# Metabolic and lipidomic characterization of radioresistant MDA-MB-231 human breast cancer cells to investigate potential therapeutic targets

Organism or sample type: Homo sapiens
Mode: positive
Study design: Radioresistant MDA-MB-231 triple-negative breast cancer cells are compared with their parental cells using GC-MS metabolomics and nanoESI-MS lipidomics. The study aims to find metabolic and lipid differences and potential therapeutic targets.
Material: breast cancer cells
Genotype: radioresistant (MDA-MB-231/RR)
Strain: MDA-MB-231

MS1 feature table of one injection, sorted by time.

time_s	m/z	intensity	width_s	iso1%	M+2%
41	825.2	2.1e4	3	-	-
41	763.0	2.1e4	2	-	-
41	627.9	2.7e4	7	-	-
41	639.7	2.4e4	7	-	-
41	795.5	2.2e4	12	-	-
41	746.6	3.5e4	6	-	-
41	608.0	3.5e4	9	-	-
41	775.2	2.9e4	4	-	-
41	577.3	2.8e4	8	-	-
41	776.4	2.7e4	14	-	-
41	792.4	2.3e4	29	71	-
41	812.5	2.1e4	6	-	-
41	1041.1	2.0e4	6	-	-
41	1041.8	2.0e4	4	-	-
41	1039.4	2.0e4	5	-	-
41	895.6	3.1e4	12	79	-
41	607.3	3.0e4	3	-	-
41	562.9	2.9e4	1	-	-
41	896.0	2.8e4	4	-	-
41	721.3	2.5e4	8	-	-
41	797.0	2.5e4	3	-	-
41	769.3	2.5e4	9	-	-
41	1072.4	2.2e4	2	-	-
41	806.3	2.1e4	9	-	-
41	565.3	2.1e4	9	-	-
41	832.6	3.7e4	4	-	-
41	821.5	3.1e4	5	-	-
41	641.0	2.9e4	6	-	-
41	1042.4	2.7e4	4	-	-
41	641.8	2.7e4	9	-	-
41	1032.8	2.5e4	4	-	-
41	791.3	2.3e4	3	-	-
41	985.2	4.0e4	4	-	-
41	895.1	2.9e4	7	-	-
41	823.2	2.4e4	4	-	-
41	480.6	2.2e4	3	51	-
41	829.3	2.2e4	6	-	-
41	1040.2	2.1e4	4	-	-
41	631.1	2.0e4	6	-	-
41	814.4	2.7e4	4	-	-
41	750.2	2.6e4	7	-	-
41	808.5	2.6e4	12	-	-
41	598.7	2.5e4	2	-	-
41	703.2	2.4e4	5	-	-
41	622.8	2.3e4	3	-	-
41	687.3	2.1e4	10	-	-
42	784.8	4.0e4	8	-	-
42	1008.9	3.7e4	3	-	-
42	985.8	3.4e4	1	45	-
42	806.3	2.8e4	10	-	-
42	795.3	2.4e4	2	-	-
42	598.7	2.1e4	4	-	-
42	579.5	3.1e4	4	-	-
42	692.9	2.6e4	2	-	-
42	1034.7	2.6e4	3	-	-
42	768.4	3.2e4	2	-	-
42	579.2	3.0e4	3	-	-
42	504.6	2.7e4	8	-	-
42	1034.0	2.4e4	8	-	-
42	704.7	2.1e4	1	-	-
42	622.1	2.0e4	3	-	-
42	820.4	4.1e4	3	-	-
42	734.6	4.0e4	6	-	-
42	508.8	3.5e4	1	-	-
42	585.1	3.3e4	6	-	-
42	721.3	3.0e4	5	-	-
42	613.1	2.9e4	6	-	-
42	986.4	2.5e4	10	68	-
42	783.7	2.2e4	8	-	-
42	807.0	2.0e4	2	-	-
42	612.2	3.4e4	3	-	-
42	687.2	2.3e4	9	53	-
42	537.4	2.2e4	2	-	-
42	582.9	2.1e4	3	-	-
42	608.5	3.0e4	1	-	-
42	627.2	3.1e4	8	-	-
42	590.8	2.9e4	14	-	-
42	584.6	2.0e4	1	-	-
42	814.1	2.0e4	3	-	-
42	595.3	4.4e4	3	-	-
42	532.2	3.8e4	3	-	-
42	562.7	2.7e4	1	-	-
42	744.4	2.4e4	10	49	-
42	747.4	2.2e4	2	-	-
42	668.2	2.0e4	2	-	-
43	763.3	2.6e4	4	-	-
43	640.1	2.6e4	4	-	-
43	824.1	2.6e4	4	-	-
43	800.0	4.1e4	4	-	-
43	784.2	3.6e4	2	-	-
43	821.1	3.4e4	2	-	-
43	791.1	2.6e4	10	-	-
43	826.3	2.5e4	15	-	-
43	984.6	2.4e4	1	-	-
43	610.2	4.3e4	14	-	-
43	576.3	3.4e4	4	-	-
43	790.5	3.2e4	3	-	-
43	586.4	2.4e4	2	-	-
43	718.6	2.2e4	4	-	-
43	608.9	4.5e4	9	-	-
